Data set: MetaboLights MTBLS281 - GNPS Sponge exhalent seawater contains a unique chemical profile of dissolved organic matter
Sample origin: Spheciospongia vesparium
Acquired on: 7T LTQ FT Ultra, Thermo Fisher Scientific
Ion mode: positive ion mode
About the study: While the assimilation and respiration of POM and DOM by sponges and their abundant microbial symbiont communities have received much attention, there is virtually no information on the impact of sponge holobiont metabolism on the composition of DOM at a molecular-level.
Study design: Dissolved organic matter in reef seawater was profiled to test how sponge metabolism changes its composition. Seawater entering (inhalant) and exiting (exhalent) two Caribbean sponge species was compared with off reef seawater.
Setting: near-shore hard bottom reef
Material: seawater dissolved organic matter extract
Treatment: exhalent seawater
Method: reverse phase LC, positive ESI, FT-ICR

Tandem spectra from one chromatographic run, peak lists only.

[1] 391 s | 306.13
206.208 5
232.090 7
244.198 9
246.143 15
247.087 6
248.178 6
259.145 8
260.157 16
261.108 12
262.149 13
264.145 7
270.172 11
270.933 5
274.209 17
277.293 10
287.138 26
288.092 100
289.133 31

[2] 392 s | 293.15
177.181 4
194.206 4
218.134 6
222.135 5
231.119 6
233.059 4
234.104 4
246.085 4
247.140 15
248.029 8
249.199 15
257.223 4
258.134 4
261.122 6
265.112 4
274.207 18
275.127 100
276.186 23

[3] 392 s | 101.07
56.049 3
59.027 93
73.097 20
73.952 31
82.957 100
83.968 39
86.032 8

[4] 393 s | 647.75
414.804 5
529.949 6
568.152 6
585.246 11
587.117 5
593.112 6
601.148 10
603.157 9
604.115 11
607.049 11
610.900 7
611.482 9
612.230 10
613.088 6
629.071 100
630.207 66
631.169 11
638.283 9

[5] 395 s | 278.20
156.098 9
174.064 100
218.116 4
232.135 3
234.166 5
236.092 28
242.179 2
260.080 19
261.048 4

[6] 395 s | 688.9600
556.130 7
599.229 8
607.172 6
607.997 9
626.180 7
627.051 10
634.122 8
642.895 7
645.094 12
646.022 7
652.148 6
652.959 27
661.246 9
670.119 100
670.807 25
671.315 33
672.116 8
680.090 9

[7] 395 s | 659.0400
476.816 6
530.246 11
577.142 9
579.183 6
595.254 13
596.156 13
613.618 11
614.291 18
615.058 37
619.223 8
622.297 8
623.039 20
626.775 13
639.738 13
640.305 100
641.139 73
642.034 9
649.313 8

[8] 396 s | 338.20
206.202 3
248.129 3
250.228 2
258.084 2
274.225 5
276.210 7
278.330 6
279.043 3
280.155 3
292.075 16
293.154 7
294.136 10
295.078 4
301.993 10
306.028 4
310.227 3
320.080 100
321.096 27

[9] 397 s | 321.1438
188.987 6
201.164 5
207.063 4
259.079 4
260.070 5
261.054 8
262.088 8
275.210 13
276.118 4
277.078 13
285.078 11
286.042 6
289.202 4
293.219 6
303.099 100
304.055 14
312.114 4
312.741 4

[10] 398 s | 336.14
120.938 8
149.906 4
188.103 4
204.054 14
247.144 5
272.100 4
274.139 10
276.203 7
282.053 6
290.202 17
291.091 4
292.155 12
300.250 13
304.137 12
308.112 5
317.157 8
318.118 100
319.087 23

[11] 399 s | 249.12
176.041 2
189.072 6
190.208 3
193.122 3
203.053 6
204.061 8
205.061 7
205.973 2
206.953 6
213.058 3
216.997 4
221.050 4
230.075 7
231.045 100
232.043 9
239.797 3

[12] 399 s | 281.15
163.062 14
175.112 7
175.996 10
180.990 13
219.118 4
221.152 4
235.087 12
236.073 5
237.025 11
238.115 4
239.090 3
245.087 4
246.104 4
249.031 9
253.196 8
262.211 16
263.088 100
264.066 12

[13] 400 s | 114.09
67.883 8
72.896 19
78.890 82
83.967 8
85.955 2
95.986 100
96.942 34

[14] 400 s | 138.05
68.968 8
80.088 3
81.879 11
95.027 3
95.904 100
96.923 27
109.033 8
109.958 78
111.058 13
119.991 27
120.971 9
125.940 4

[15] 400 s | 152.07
69.955 2
96.020 8
106.030 6
106.920 3
108.961 8
109.878 100
110.988 16
123.015 2
123.938 33
125.010 6
133.944 49
134.952 27

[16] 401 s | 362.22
144.085 3
182.963 3
236.123 21
244.186 3
290.328 4
300.178 6
302.213 4
316.181 8
317.068 5
318.142 10
319.215 5
326.197 7
327.100 4
330.088 3
334.290 3
344.129 100
345.006 30
352.809 4

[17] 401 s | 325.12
153.018 8
212.079 4
221.095 5
263.155 8
268.133 76
269.131 41
278.154 6
279.205 22
280.089 4
281.134 14
289.133 13
290.105 6
293.107 5
297.184 7
306.304 12
307.071 100
308.125 26
316.128 4

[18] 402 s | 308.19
175.172 6
244.161 6
245.105 21
246.112 9
247.205 4
248.034 10
249.167 5
262.060 21
263.069 9
264.089 11
264.971 5
272.114 6
273.183 5
276.193 6
280.136 8
289.194 14
290.160 100
291.075 32

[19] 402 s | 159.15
72.060 4
85.009 3
97.942 3
99.000 6
102.920 7
112.937 16
113.950 100
115.104 2
115.988 5
116.896 9
117.912 6
127.002 22
129.144 2
131.015 8
140.967 89
142.129 13

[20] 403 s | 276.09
202.042 4
204.035 5
216.044 17
217.165 6
218.011 8
229.175 4
230.082 21
231.176 8
231.999 16
234.166 5
240.095 5
244.104 5
246.089 4
246.954 8
248.176 18
256.988 20
258.121 100
259.081 13

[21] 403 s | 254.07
87.989 76
102.014 30
116.022 8
129.937 21
148.028 30
161.942 28
170.070 11
179.917 48
207.009 9
208.036 18
209.031 8
210.021 13
212.009 12
222.046 9
226.049 9
235.125 54
236.095 100
237.079 14

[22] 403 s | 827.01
712.961 13
725.014 18
737.136 10
737.917 14
746.238 10
750.325 16
755.031 15
757.034 10
765.218 14
782.378 28
783.284 30
790.111 36
795.649 15
799.750 16
803.362 12
808.208 77
809.233 100
810.159 30

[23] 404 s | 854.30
364.167 9
459.314 11
505.241 10
526.163 11
560.420 11
580.242 19
669.195 21
683.262 24
724.220 14
790.709 13
791.876 8
805.256 10
810.128 30
813.296 12
818.094 20
833.199 31
835.129 25
836.137 100

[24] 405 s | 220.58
138.973 5
160.068 4
160.937 6
163.212 4
163.949 5
165.158 4
174.030 5
175.068 9
176.087 4
177.156 5
178.058 13
179.070 8
191.094 4
191.988 15
193.154 8
201.963 42
203.063 100
204.068 7

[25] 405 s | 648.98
441.866 4
462.303 6
502.079 4
586.181 5
587.380 11
595.140 5
603.128 6
604.283 12
605.327 22
612.084 8
613.182 30
614.325 6
629.781 16
630.291 100
631.230 78
632.396 7
639.327 6
640.199 7

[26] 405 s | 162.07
116.066 2
118.906 38
119.889 100
125.969 3
134.080 2
137.932 3
143.929 6
144.978 3

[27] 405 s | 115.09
52.929 4
67.972 2
69.969 15
72.016 3
72.957 4
73.987 2
78.933 2
79.883 72
84.971 9
86.940 45
96.953 100
97.951 45

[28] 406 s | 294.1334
101.931 11
142.046 5
160.005 4
178.111 3
232.150 3
233.124 3
234.081 7
235.161 3
236.004 6
248.071 32
249.075 6
250.105 7
258.069 5
262.085 4
266.091 100
275.112 27
276.119 61
277.013 8

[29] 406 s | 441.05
338.343 3
377.198 4
378.167 6
379.218 9
380.126 6
381.203 9
387.236 3
394.211 8
395.181 8
396.217 12
397.179 11
404.090 7
405.006 16
405.894 4
422.205 58
423.125 100
424.000 15
431.722 5

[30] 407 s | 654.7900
556.196 5
557.291 5
565.090 7
574.248 6
575.144 8
577.193 7
592.078 6
592.978 5
608.134 6
610.223 10
611.285 16
618.172 16
619.152 16
620.055 8
636.196 100
637.195 83
638.177 8
645.581 18

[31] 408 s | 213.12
67.964 8
82.870 23
85.904 19
94.920 16
95.913 11
112.965 85
130.992 100
131.876 9
152.089 6
153.106 4
166.982 4
171.116 6
176.989 6
185.112 10
194.155 5
195.018 42
196.074 9
204.014 4

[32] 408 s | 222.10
87.963 15
98.099 3
115.965 18
129.956 18
144.037 4
147.967 61
161.980 7
164.001 3
175.068 4
176.023 7
177.058 3
178.077 4
180.071 9
190.133 4
203.037 26
204.088 100
205.005 5
207.089 3

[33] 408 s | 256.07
87.935 45
102.018 10
129.948 16
147.972 15
149.988 81
162.018 18
164.020 14
169.988 16
179.935 11
181.040 10
181.962 91
196.109 15
210.184 12
222.110 9
224.108 11
237.128 39
238.088 100
239.127 13

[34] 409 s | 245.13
145.016 16
158.045 100
182.058 6
184.009 11
185.141 11
199.165 35
200.166 7
201.099 35
202.110 11
203.011 24
213.089 8
217.097 20
226.146 14
227.038 92
228.051 32
230.065 12
236.160 7
236.866 7

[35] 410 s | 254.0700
87.971 100
88.876 8
101.990 15
113.977 9
116.020 13
129.991 46
144.042 8
148.054 59
158.099 7
162.013 48
163.035 8
170.091 39
176.156 7
179.978 56
180.970 7
222.071 15
236.015 41
237.069 26

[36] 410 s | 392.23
148.990 3
304.243 3
312.288 3
320.059 3
321.167 3
330.207 11
331.259 6
332.189 11
333.125 3
346.079 12
348.216 19
349.170 3
356.034 5
356.934 7
360.181 100
374.150 93
375.147 25
382.921 6

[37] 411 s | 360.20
144.058 11
199.066 4
236.137 32
283.215 6
287.159 3
298.338 4
300.271 6
301.208 6
314.068 7
315.151 8
316.161 11
317.231 6
324.164 10
325.017 9
332.186 6
341.100 9
342.142 100
343.107 40

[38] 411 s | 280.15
118.946 3
174.995 4
201.095 5
202.111 7
215.100 54
216.034 3
218.151 4
220.131 4
221.019 12
234.107 9
236.116 8
244.093 15
248.140 2
252.133 4
261.145 5
262.087 100
263.115 6
280.154 16

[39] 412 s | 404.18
163.976 11
196.041 5
255.116 12
285.110 41
303.159 43
330.037 4
342.093 7
344.142 7
358.198 12
359.129 38
360.091 14
361.156 6
368.190 17
369.053 8
372.387 6
376.265 4
386.094 100
387.189 34

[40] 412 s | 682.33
461.978 9
496.287 12
538.372 7
573.773 6
575.042 7
602.950 6
611.208 6
620.204 18
624.273 8
628.103 9
629.206 11
638.321 21
645.965 19
654.263 7
663.494 22
664.125 100
665.233 36
672.940 21

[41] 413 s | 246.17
158.135 3
159.093 5
168.084 4
174.107 7
184.095 8
186.005 7
187.054 100
188.214 4
190.093 3
200.076 15
201.084 23
202.156 8
203.221 3
204.086 10
218.133 13
228.112 60
229.049 16
237.124 4

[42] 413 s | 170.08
82.037 3
88.048 2
96.974 2
109.967 21
111.011 11
112.083 3
114.087 2
124.015 10
124.957 4
126.010 4
128.002 100
141.965 21
151.990 69
153.027 11
161.049 4

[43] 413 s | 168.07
97.883 4
108.974 3
112.080 4
121.980 2
123.986 4
125.012 3
125.975 100
126.906 3
138.042 3
140.073 10
149.989 32
150.958 6

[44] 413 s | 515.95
434.252 5
453.085 7
454.207 7
462.062 5
462.958 4
470.142 5
471.122 13
472.229 13
479.127 9
480.178 12
481.019 11
483.236 5
484.308 4
497.253 65
498.152 100
499.183 20
506.409 4
507.380 10

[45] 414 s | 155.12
72.895 100
83.069 2
94.900 5
109.047 9
112.052 2
112.965 9
113.965 3
126.963 16
136.957 34
138.121 3

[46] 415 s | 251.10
205.057 3
208.117 7
232.146 5
233.059 100
234.033 3

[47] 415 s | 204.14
92.928 12
106.929 11
108.973 5
112.985 5
125.926 14
127.059 5
134.982 56
142.993 6
144.052 6
153.071 10
162.035 8
167.988 16
169.021 68
171.909 4
176.099 14
186.064 100
187.130 40
204.138 38

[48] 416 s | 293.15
219.076 4
229.187 4
231.018 6
233.098 5
234.068 3
235.075 3
246.162 3
247.063 13
248.200 4
249.132 10
251.088 4
256.994 5
261.111 4
265.209 7
274.183 15
275.099 100
276.124 13
283.880 4

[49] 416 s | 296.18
135.983 4
222.014 7
233.121 4
234.213 5
236.040 13
237.115 4
249.134 8
250.071 22
251.079 6
252.168 14
259.988 10
264.126 7
266.106 4
268.217 5
277.223 9
278.126 100
279.149 18
286.803 8

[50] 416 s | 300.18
149.141 6
186.024 11
218.196 4
226.122 7
238.171 4
239.193 5
240.137 64
244.042 5
254.129 18
255.114 6
256.205 31
264.121 18
265.100 7
268.167 7
272.223 8
281.159 5
282.124 100
283.045 20

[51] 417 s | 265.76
166.044 4
202.036 3
205.118 3
206.042 3
207.162 3
208.187 3
219.093 7
220.072 8
221.120 9
222.163 6
223.216 3
224.142 3
229.045 4
230.139 3
237.132 5
247.081 100
248.109 53
248.998 5

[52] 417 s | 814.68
305.758 11
332.033 13
396.209 11
420.890 11
462.241 11
472.052 12
480.237 16
496.930 11
591.311 12
714.444 18
738.023 18
760.197 12
768.894 12
770.385 40
779.007 13
795.449 27
796.152 100
797.462 10

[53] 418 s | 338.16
205.078 5
238.159 2
264.257 4
274.223 4
276.206 6
278.186 9
279.147 3
292.035 12
293.102 4
294.235 11
302.084 11
303.233 3
306.219 4
310.187 3
318.962 3
320.171 100
321.116 24
329.252 3

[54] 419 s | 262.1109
202.096 2
216.104 10
218.085 6
220.029 7
226.947 14
230.239 4
233.228 2
234.110 4
243.102 5
244.110 100
245.025 24

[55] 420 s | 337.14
188.073 3
263.199 4
264.233 4
274.118 3
275.143 7
277.068 6
291.010 10
292.180 4
293.199 12
294.216 3
301.019 8
302.060 3
305.209 8
309.215 3
318.196 6
319.139 100
320.050 13
327.954 11

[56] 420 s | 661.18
569.120 7
599.139 6
600.306 6
606.170 7
616.282 11
617.297 15
618.233 9
625.141 18
625.948 7
626.507 6
629.282 6
642.249 22
643.108 100
644.062 23
645.476 13
651.534 8
652.059 7
652.660 11

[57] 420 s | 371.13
299.197 4
307.262 4
308.271 5
310.254 4
312.154 5
324.204 5
325.152 14
326.139 11
327.082 7
328.276 6
334.168 4
335.038 11
339.074 4
343.115 5
352.113 42
353.082 100
354.064 29
361.884 5

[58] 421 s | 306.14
159.998 13
177.057 100
243.086 3
244.129 2
245.124 3
246.072 3
260.105 6
261.081 3
262.129 5
270.062 3
277.996 2
287.045 8
288.143 35
289.055 18
306.141 16

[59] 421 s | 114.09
68.931 14
70.980 7
71.959 7
78.909 72
84.013 5
85.017 3
85.904 9
86.883 3
95.951 100
96.949 28

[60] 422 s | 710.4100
495.322 5
516.991 6
570.300 6
595.039 7
629.999 8
648.175 12
649.083 7
656.862 7
658.688 14
666.280 24
669.788 9
674.232 10
675.172 8
678.191 11
691.555 5
692.123 100
693.123 38
701.200 7
